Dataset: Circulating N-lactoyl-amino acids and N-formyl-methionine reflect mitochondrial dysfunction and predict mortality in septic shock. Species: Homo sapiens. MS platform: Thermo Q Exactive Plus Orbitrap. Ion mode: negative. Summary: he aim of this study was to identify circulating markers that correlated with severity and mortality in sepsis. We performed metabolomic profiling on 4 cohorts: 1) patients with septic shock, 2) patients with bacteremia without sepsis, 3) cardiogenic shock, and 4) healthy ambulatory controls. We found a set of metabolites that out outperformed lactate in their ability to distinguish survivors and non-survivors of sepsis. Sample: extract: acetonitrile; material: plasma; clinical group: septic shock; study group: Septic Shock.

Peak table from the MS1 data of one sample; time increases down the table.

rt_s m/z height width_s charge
230 284.125 4.6e5 7 -
230 160.936 4.4e5 6 -
230 623.344 4.1e5 5 1
230 181.072 3.0e5 9 -
230 132.900 2.9e5 7 -
230 319.998 2.4e5 6 -
230 242.044 2.3e5 8 -
230 462.287 2.2e5 11 1
230 137.892 2.2e5 10 -
230 273.146 2.1e5 7 -
230 320.102 1.2e5 7 -
230 248.064 1.2e5 12 -
230 535.255 1.1e5 8 -
230 159.939 1.1e5 7 -
230 197.046 1.0e5 10 -
230 179.056 1.0e5 12 -
230 251.095 9.3e4 6 -
230 160.868 8.6e4 14 -
230 129.092 6.3e4 19 -
230 259.113 5.9e4 7 -
230 471.095 4.8e4 6 -
230 127.897 4.8e4 15 -
231 336.073 9.3e5 5 -
231 194.906 8.9e5 11 -
231 116.929 7.4e5 20 -
231 315.042 7.0e5 10 1
231 168.832 6.2e5 10 -
231 334.660 5.1e5 5 -
231 252.942 5.0e5 12 -
231 220.971 4.1e5 10 -
231 269.022 3.0e5 5 -
231 193.035 2.8e5 5 -
231 382.098 2.7e5 7 -
231 345.164 2.3e5 6 -
231 539.050 2.2e5 5 -
231 121.051 1.8e5 9 -
231 343.995 1.8e5 10 -
231 115.015 1.7e5 16 -
231 238.913 1.7e5 5 -
231 303.050 1.7e5 6 -
231 341.070 1.6e5 6 -
231 158.871 1.6e5 8 -
231 371.105 1.5e5 9 -
231 222.968 1.5e5 11 -
231 251.945 1.3e5 40 -
231 465.060 1.2e5 5 -
231 184.062 1.1e5 8 -
231 195.906 1.1e5 13 -
231 309.652 9.7e4 7 -
231 144.103 8.9e4 6 -
231 117.929 8.5e4 15 -
231 370.098 8.2e4 8 -
231 327.181 8.2e4 15 -
231 321.995 8.1e4 5 -
231 384.095 7.6e4 10 -
231 214.997 5.9e4 10 -
231 398.104 4.7e4 9 -
232 627.375 9.9e5 5 1
232 152.884 7.3e5 11 -
232 150.887 7.3e5 13 -
232 210.842 5.3e5 10 -
232 213.017 4.6e5 9 -
232 269.067 4.5e5 5 -
232 98.967 4.0e5 19 -
232 208.845 3.8e5 10 -
232 308.078 3.6e5 5 -
232 276.978 3.5e5 12 -
232 201.027 3.3e5 9 -
232 307.119 3.2e5 5 -
232 174.964 3.0e5 13 -
232 363.049 2.9e5 5 -
232 154.881 2.7e5 10 -
232 379.044 2.6e5 5 -
232 219.037 2.6e5 9 -
232 267.074 2.5e5 6 -
232 522.260 2.3e5 7 1
232 157.027 2.1e5 10 -
232 161.842 2.0e5 14 -
232 159.845 1.9e5 12 -
232 147.047 1.8e5 10 -
232 158.021 1.8e5 12 -
232 295.104 1.7e5 6 -
232 202.029 1.7e5 4 -
232 215.014 1.6e5 9 -
232 278.975 1.6e5 12 -
232 186.077 1.3e5 10 -
232 176.961 1.1e5 21 -
232 159.103 1.1e5 17 -
232 226.816 1.1e5 10 -
232 174.041 1.1e5 13 -
232 163.840 1.0e5 12 -
232 275.982 1.0e5 11 -
232 170.829 9.7e4 10 -
232 582.217 9.2e4 5 -
232 355.068 9.2e4 5 -
232 109.041 9.1e4 22 -
232 148.991 8.9e4 5 -
232 159.025 8.8e4 7 -
232 294.993 8.7e4 7 -
232 337.058 8.7e4 11 -
232 153.869 8.6e4 9 -
232 165.838 8.1e4 15 -
232 261.001 7.9e4 7 -
232 405.133 7.5e4 7 -
232 221.034 7.5e4 7 -
232 277.978 7.2e4 7 -
232 191.067 6.6e4 6 -
232 173.057 6.5e4 16 -
232 228.813 6.4e4 8 -
232 442.142 6.3e4 6 -
232 142.087 6.3e4 5 -
232 173.968 6.0e4 16 -
232 87.020 5.5e4 17 -
232 180.042 4.8e4 13 -
232 373.102 4.5e4 8 -
233 199.038 6.7e5 5 -
233 268.801 6.4e5 11 -
233 270.798 4.2e5 11 -
233 266.804 3.8e5 11 -
233 197.808 3.4e5 16 -
233 509.040 3.3e5 4 -
233 212.840 3.1e5 10 -
233 173.004 2.5e5 6 -
233 284.775 2.5e5 9 -
233 91.030 2.3e5 12 -
233 201.035 2.1e5 5 -
233 261.088 1.8e5 8 -
233 326.760 1.7e5 10 -
233 328.757 1.6e5 9 -
233 199.805 1.6e5 16 -
233 272.795 1.6e5 10 -
233 130.957 1.5e5 8 -
233 580.219 1.4e5 5 -
233 245.114 1.4e5 9 -
233 286.772 1.4e5 10 -
233 282.778 1.2e5 10 -
233 331.919 1.1e5 9 -
233 200.986 1.1e5 12 -
233 175.001 1.0e5 5 -
233 226.049 9.7e4 10 -
233 324.763 9.6e4 8 -
233 406.143 8.7e4 14 -
233 329.153 8.2e4 6 -
233 342.734 8.1e4 8 -
233 224.819 7.8e4 9 -
233 384.719 7.5e4 8 -
233 269.051 7.4e4 5 -
233 168.858 7.2e4 10 -
233 185.082 7.0e4 6 -
233 330.754 7.0e4 6 -
233 344.731 6.6e4 9 -
233 237.066 6.5e4 7 -
233 214.837 6.3e4 8 -
233 132.954 6.1e4 5 -
233 288.769 5.4e4 8 -
233 340.737 4.4e4 6 -
233 388.712 4.1e4 5 -
235 201.054 6.1e5 9 -
235 87.045 5.4e5 6 -
235 251.129 3.0e5 5 -
235 203.051 2.2e5 11 -
235 235.073 2.0e5 4 -
235 213.052 2.0e5 5 -
235 437.202 1.8e5 5 -
235 313.166 1.6e5 8 -
235 241.145 1.1e5 4 -
235 173.829 5.6e4 13 -
235 442.677 3.6e4 6 -
236 315.181 6.6e5 6 1
236 399.130 3.1e5 6 -
236 195.811 2.5e5 15 -
236 170.057 1.0e5 6 -
236 201.088 9.9e4 5 -
236 351.158 9.3e4 5 -
236 325.081 7.6e4 6 -
236 229.145 4.4e4 6 -
237 160.062 7.4e5 5 -
237 401.146 6.1e5 5 1
237 169.834 3.7e5 17 -
237 99.046 3.7e5 6 -
237 167.837 3.0e5 17 -
237 171.832 1.9e5 17 -
237 236.056 6.4e4 6 -
237 279.099 3.9e4 6 -
237 201.802 3.8e4 8 -
237 156.001 3.2e4 5 -
239 98.949 3.2e5 8 -
239 100.946 9.3e4 6 -
239 140.913 8.1e4 15 -
239 132.921 7.0e4 6 -
239 134.918 4.7e4 6 -
239 141.011 3.2e4 9 -
240 131.071 3.4e5 6 -
240 119.947 2.8e5 16 -
240 230.997 1.6e5 5 -
240 99.007 1.4e5 9 -
240 74.962 9.6e4 8 -
240 302.035 6.8e4 5 -
240 255.822 6.2e4 5 -
240 257.820 6.1e4 5 -
